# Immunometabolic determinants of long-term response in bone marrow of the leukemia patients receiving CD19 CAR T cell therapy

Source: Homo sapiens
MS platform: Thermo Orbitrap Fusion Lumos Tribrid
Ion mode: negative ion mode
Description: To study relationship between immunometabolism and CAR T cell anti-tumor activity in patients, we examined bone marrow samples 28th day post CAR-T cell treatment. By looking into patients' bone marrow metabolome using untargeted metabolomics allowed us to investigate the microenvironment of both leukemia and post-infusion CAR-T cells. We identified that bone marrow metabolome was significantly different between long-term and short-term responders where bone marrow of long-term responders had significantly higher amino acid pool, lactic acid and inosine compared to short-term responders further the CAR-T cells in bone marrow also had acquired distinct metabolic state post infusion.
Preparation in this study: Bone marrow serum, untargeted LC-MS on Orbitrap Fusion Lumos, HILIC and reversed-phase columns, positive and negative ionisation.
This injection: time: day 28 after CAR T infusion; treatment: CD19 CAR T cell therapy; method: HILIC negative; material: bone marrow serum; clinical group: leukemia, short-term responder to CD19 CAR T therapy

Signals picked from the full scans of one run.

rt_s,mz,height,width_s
205,112.989,2.8e5,19
205,102.028,1.5e5,37
205,275.041,1.1e5,14
208,87.045,4.6e5,16
208,281.089,1.4e5,13
208,132.868,8.1e4,39
208,251.078,6.9e4,16
209,145.014,2.4e5,22
209,83.014,2.3e5,24
209,498.290,1.4e5,30
209,102.020,1.2e5,45
209,307.067,1.1e5,21
209,306.016,8.6e4,16
209,111.009,8.2e5,24
209,175.025,7.4e4,37
209,226.012,7.1e4,21
210,228.993,9.6e5,20
210,190.036,9.9e4,20
210,365.036,8.7e4,15
211,181.012,7.5e4,19
211,125.900,7.0e4,36
212,228.000,2.2e5,19
212,305.013,8.2e5,21
212,347.026,1.7e5,12
212,208.986,1.1e5,22
212,174.013,1.0e5,21
212,284.083,9.5e4,86
213,225.063,4.4e5,13
213,277.020,2.5e5,24
213,485.203,1.2e5,18
213,147.030,1.1e5,28
213,189.004,1.1e5,21
213,295.031,7.7e5,27
213,71.014,3.9e5,81
213,359.979,1.9e5,20
213,160.040,1.0e5,36
213,341.110,9.4e4,12
214,314.111,1.7e5,21
214,149.945,8.5e4,72
214,161.009,7.0e4,16
214,100.012,6.9e4,19
215,296.035,9.0e4,19
215,204.942,7.8e4,30
216,236.005,2.7e5,24
216,288.929,1.1e5,23
216,509.345,7.1e4,47
216,158.945,1.9e5,77
216,288.019,7.9e4,103
216,738.509,7.4e4,13
217,89.027,9.9e4,96
220,107.050,7.4e4,29
221,151.040,7.0e5,59
221,93.035,2.8e5,19
222,247.073,1.9e5,26
222,605.407,1.2e5,19
222,134.047,1.2e5,19
223,160.936,9.4e5,34
223,124.040,3.1e5,24
223,153.982,1.7e5,32
224,245.013,2.0e5,16
225,246.577,5.1e5,34
225,263.950,1.0e5,38
226,161.936,1.3e5,32
226,204.087,7.0e4,29
227,121.078,1.1e5,48
227,238.913,8.4e4,20
227,599.341,8.1e4,24
227,103.957,7.2e4,77
227,290.969,1.0e5,18
227,189.113,9.8e4,18
227,185.022,9.4e4,20
227,257.947,7.2e4,49
228,474.965,1.1e5,154
229,213.017,4.2e5,39
229,215.014,1.7e5,36
229,507.329,7.5e4,54
229,216.854,6.9e4,32
229,209.067,2.1e5,18
229,123.087,1.6e5,35
229,200.129,7.4e4,25
230,89.026,1.2e5,106
230,263.940,1.5e5,43
230,223.082,9.1e4,46
230,622.337,6.9e4,31
231,212.002,1.1e5,50
231,194.906,2.1e5,3
231,163.061,1.2e5,34
233,178.298,9.3e4,5
233,98.025,1.9e5,51
234,75.009,7.3e5,43
234,331.984,1.3e5,28
234,624.353,7.2e4,34
234,598.337,2.7e5,24
234,202.033,1.1e5,26
234,714.509,8.3e4,20
234,626.369,7.4e4,25
237,257.101,1.0e5,23
237,259.999,9.5e4,28
237,156.991,7.3e4,59
238,103.004,8.3e5,45
238,199.059,3.0e5,31
238,88.004,1.2e5,118
238,199.978,1.0e5,28
239,119.060,1.6e5,26
239,166.994,8.2e4,159
239,591.391,1.1e5,20
240,380.007,1.4e5,11
240,117.062,1.3e5,29
240,300.031,1.1e5,15
241,286.015,4.7e5,29
241,309.083,4.6e5,53
241,612.389,1.9e5,27
241,214.022,1.3e5,15
241,104.010,9.0e4,9
242,283.999,9.0e4,26
243,295.103,4.7e5,29
243,291.072,2.1e5,51
243,310.086,8.1e4,21
243,287.017,7.0e4,33
243,71.050,2.3e5,25
243,265.019,2.0e5,14
243,211.977,1.0e5,23
243,313.175,7.0e4,93
245,152.029,3.9e5,15
245,151.032,1.4e5,14
246,239.060,4.0e5,35
246,151.030,8.8e4,15
246,250.951,8.1e4,15
246,104.010,7.7e4,35
246,366.154,4.3e5,20
246,215.002,2.3e5,53
246,359.110,2.3e5,18
247,291.989,1.7e5,128
247,383.107,1.4e5,12
247,395.096,1.4e5,12
248,134.895,4.3e5,43
248,79.957,2.9e5,110
248,136.892,1.6e5,16
248,152.023,1.0e5,15
248,251.096,6.9e4,33
248,112.049,2.8e5,23
248,243.054,2.1e5,6
249,363.130,1.1e5,16
249,243.090,7.3e4,8
250,112.055,6.2e5,23
250,181.072,5.4e5,17
250,112.058,1.3e5,20
250,367.157,8.3e4,23
250,360.998,3.4e5,20
250,555.239,1.5e5,19
250,227.054,1.4e5,22
250,182.046,8.6e4,22
250,108.045,7.6e4,15
250,528.310,7.2e4,49
251,152.035,4.8e5,20
251,123.979,8.0e4,102
251,215.129,7.1e4,78
252,325.066,9.9e5,19
252,153.031,1.3e5,19
252,121.051,3.9e5,19
252,82.030,3.7e5,19
252,122.025,2.1e5,21
252,363.141,1.3e5,16
252,317.063,1.1e5,20
252,93.009,1.1e5,71
252,569.255,9.2e4,20
252,114.056,8.7e4,28
253,114.990,7.0e4,168
253,178.297,2.4e5,5
253,247.083,7.0e4,22
254,111.020,1.1e6,20
254,353.060,5.3e5,17
254,495.118,2.7e5,8
254,367.045,2.0e5,20
254,342.988,1.8e5,18
254,738.396,1.4e5,12
254,423.105,9.8e4,8
254,174.041,8.4e4,18
254,301.021,8.1e4,15
254,275.076,6.9e4,15
255,487.132,8.1e5,15
255,305.099,3.7e5,19
255,364.064,1.2e5,18
255,299.149,9.2e4,93
255,327.191,7.3e4,55
256,200.056,9.5e5,20
256,412.022,4.3e5,21
256,140.035,3.9e5,19
256,307.061,3.9e5,20
256,333.083,3.4e5,14
256,537.246,3.0e5,18
256,179.035,1.9e5,41
256,331.101,1.3e5,17
256,304.087,3.5e5,18
256,380.104,2.7e5,11
256,282.039,2.1e5,18
256,488.135,1.7e5,14
256,328.079,1.6e5,18
256,243.085,1.6e5,18
256,94.030,1.2e5,20
